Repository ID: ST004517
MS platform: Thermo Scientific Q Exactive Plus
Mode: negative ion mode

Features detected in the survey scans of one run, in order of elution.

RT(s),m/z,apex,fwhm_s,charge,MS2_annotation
294,305.0671,1.7e6,4,1,
296,293.1147,2.1e7,3,1,C14H17N2O5-
296,89.0245,2.2e6,11,-,
300,89.0245,2.0e6,11,-,
301,355.1627,3.2e6,3,1,
304,175.0615,1.5e6,4,1,
305,484.2056,2.1e6,3,1,
307,451.1246,2.0e6,3,1,
307,297.0619,1.0e7,4,1,
307,295.1402,5.9e6,3,1,
307,137.0246,1.3e6,5,1,
308,89.0245,2.0e6,11,-,
309,293.1246,1.7e6,3,1,
313,323.1351,5.3e6,3,1,C13H23O9-
314,309.1195,1.4e6,3,1,
315,369.0288,3.5e7,4,1,
316,289.0720,3.3e7,4,1,
316,352.0678,3.3e6,4,1,
316,335.0777,3.2e6,4,1,
316,161.0821,1.6e6,4,1,
316,579.1513,1.4e6,3,1,C30H27O12-
317,243.1717,3.4e6,4,1,
317,355.1627,1.7e6,4,1,
319,89.0245,1.9e6,5,-,
326,181.0509,7.6e6,4,1,
334,263.1406,1.4e6,4,1,Valylphenylalanine; C14H20N2O3 [M-H]-
334,89.0246,1.9e6,5,-,
335,339.1667,6.3e6,3,1,
335,303.0516,1.8e6,3,1,
336,268.1356,3.5e6,4,1,
338,165.0196,6.6e6,9,1,
340,165.0195,1.3e7,2,1,
340,121.0296,2.2e6,4,1,
340,305.0706,1.7e6,4,1,C12H17O7S-
343,243.1718,6.6e6,4,1,
346,369.0293,2.4e6,3,1,
349,89.0246,1.8e6,7,-,
350,387.1667,1.3e7,3,1,C18H27O9-
350,450.1624,1.7e6,3,1,
351,383.0450,2.6e6,3,1,
355,641.1370,2.1e6,3,1,
356,89.0246,1.8e6,8,-,
357,289.0723,2.9e7,3,1,
357,335.0779,4.2e6,3,1,
357,352.0681,4.2e6,3,1,
357,579.1518,1.5e6,3,1,C30H27O12-
359,383.1929,7.1e6,3,1,
359,431.1929,3.0e6,4,1,
359,327.0729,1.5e6,3,1,C14H15O9-
360,285.1714,2.1e6,4,1,
361,243.1720,2.9e6,3,1,
365,291.0881,3.5e6,3,1,
367,281.1401,2.9e6,4,1,
367,241.1200,2.4e6,3,1,
370,593.1525,5.6e6,4,1,
371,383.0451,2.5e6,3,1,
374,131.0716,9.6e6,4,1,
376,89.0246,1.8e6,7,-,
378,427.2192,5.7e6,3,1,
380,525.2354,1.4e6,14,1,C26H37O11-
381,89.0246,1.8e6,9,-,
383,447.0943,3.5e6,3,1,
385,625.1421,1.5e6,4,1,
391,89.0246,1.8e6,7,-,
392,239.0930,2.1e7,4,1,
393,447.0940,2.6e6,3,1,
393,510.0898,1.7e6,3,1,
394,225.1138,1.4e7,4,1,C12H17O4-
397,471.2455,6.4e6,3,1,
397,514.2893,2.2e6,3,1,
398,89.0246,1.9e6,7,-,
400,209.0461,3.9e6,4,1,C10H9O5-
401,657.2775,1.3e7,4,1,C31H45O15-
402,525.2351,2.8e7,3,1,
402,481.2446,2.1e6,3,1,
403,277.1563,2.0e6,4,1,
404,241.1087,2.6e6,4,1,
407,206.0828,4.3e6,3,1,
408,593.1524,3.3e6,7,1,
412,515.2716,5.4e6,4,1,
414,89.0246,1.9e6,17,-,
416,613.2869,9.1e6,3,1,
418,486.2576,4.7e6,4,1,
419,863.2551,1.9e7,3,1,
419,494.0947,1.4e7,5,1,
420,431.0988,1.8e8,5,1,
420,481.2450,1.6e7,3,1,
420,527.2509,1.8e6,3,1,
420,913.4045,1.6e6,3,1,
421,165.0560,2.8e6,4,1,
422,577.1570,1.7e6,3,1,C27H29O14-
422,89.0245,1.9e6,5,-,
424,89.0246,1.8e6,16,-,
425,311.0778,5.6e6,3,1,
426,341.0884,8.1e6,3,1,
427,559.2980,4.2e6,3,1,
430,383.0086,6.6e6,4,1,
438,245.0935,3.3e7,3,1,
438,579.1741,5.6e6,2,1,
438,289.0835,4.0e6,3,1,
441,603.3245,3.8e6,3,1,
444,339.0727,4.2e6,3,1,
444,223.0616,1.3e6,3,1,
445,679.3768,1.7e6,3,1,
446,89.0246,1.8e6,9,-,
447,303.0517,2.2e6,3,1,
454,647.3504,3.1e6,3,1,
454,89.0246,1.6e6,3,-,
457,333.0081,1.3e6,7,1,
457,723.4028,2.2e6,3,1,
460,237.0410,2.6e6,4,1,
460,121.0297,1.3e6,4,1,
464,89.0247,1.5e6,3,-,
465,691.3767,2.6e6,3,1,
467,273.0775,1.5e6,3,1,
467,767.4516,2.6e6,4,1,
472,89.0245,1.5e6,3,-,
475,735.4026,2.3e6,3,1,
477,811.4788,3.2e6,3,1,
477,89.0245,1.7e6,8,-,
483,283.0679,1.7e6,4,1,
485,779.4515,2.0e6,3,1,
487,431.0988,4.4e6,3,1,
487,855.5311,3.0e6,3,1,
487,89.0245,1.7e6,8,-,
494,301.0357,5.8e6,4,1,
494,823.4789,1.8e6,3,1,
494,187.0978,1.6e6,3,1,
495,899.5595,2.8e6,3,1,
501,317.0307,7.1e6,4,1,
501,89.0245,1.6e6,18,-,
503,867.5317,1.5e6,3,1,
503,943.5705,2.8e6,3,1,
510,431.0984,4.3e6,4,1,
511,447.0934,2.4e6,4,1,
511,987.5980,2.3e6,3,1,
512,349.0027,5.2e6,4,1,
518,431.0985,2.6e6,3,1,
518,1031.6261,2.2e6,3,1,
518,354.1925,1.4e6,3,1,C18H28NO6-
521,89.0245,1.4e6,4,-,
525,1075.6336,1.9e6,3,1,
529,352.1769,3.5e6,4,1,
530,514.2847,2.2e6,3,1,
532,1119.6607,1.8e6,4,1,
532,89.0245,1.7e6,14,-,
533,364.9975,1.6e6,4,1,
535,89.0245,1.5e6,3,-,
538,380.9923,5.5e6,4,1,
538,89.0244,1.5e6,3,-,
538,1163.6875,1.4e6,4,1,
549,660.3422,1.6e6,3,1,
552,253.0506,1.3e7,3,1,
553,751.3426,2.8e6,3,2,
553,89.0244,1.5e6,2,-,
555,607.2608,1.5e6,3,1,
555,89.0245,1.4e6,2,-,
559,89.0244,1.5e6,2,-,
564,651.2869,1.5e6,3,1,
571,589.3033,1.7e7,3,1,
571,89.0244,1.6e6,14,-,
572,512.2688,2.2e6,4,1,
573,676.3369,5.4e7,3,1,
573,695.3131,1.7e6,3,1,
575,285.0406,1.6e6,4,1,
578,301.0353,1.8e7,4,1,
578,89.0244,1.5e6,7,-,
580,971.5230,5.3e6,3,1,
580,508.2419,3.2e6,3,2,
581,739.3393,1.3e6,3,1,
582,288.6196,4.6e6,9,2,
589,514.2844,3.2e6,3,1,
589,89.0244,1.5e6,10,-,
590,464.3016,4.2e6,3,1,
593,528.2640,5.9e6,3,1,
594,279.6144,2.1e6,12,-,
595,89.0245,1.3e6,3,-,
604,625.3225,1.4e6,3,1,C32H49O12-
608,610.3593,1.2e7,3,1,C32H52NO10-
608,407.2802,1.6e6,4,1,
609,544.2589,1.9e6,3,1,
618,271.0613,2.9e6,3,1,
619,641.2813,2.8e6,3,1,C31H45O14-
621,498.2896,1.2e7,3,1,
621,89.0244,1.5e6,10,-,
624,272.1293,1.6e6,4,1,C16H18NO3-
626,526.2482,1.3e6,3,1,
627,660.3420,6.2e7,3,1,
627,89.0244,1.5e6,7,-,
627,514.2843,2.4e8,3,1,
628,1029.6160,5.4e6,3,1,
632,626.3539,7.3e7,4,1,C32H52NO11-
633,89.0243,1.5e6,4,-,
636,273.0769,2.4e6,4,1,
636,271.0611,6.8e6,4,1,
637,89.0244,1.5e6,6,-,
639,269.0455,4.8e7,6,1,
642,1147.5405,1.9e6,3,1,
642,772.4348,1.8e6,3,1,
644,89.0244,1.5e6,3,-,
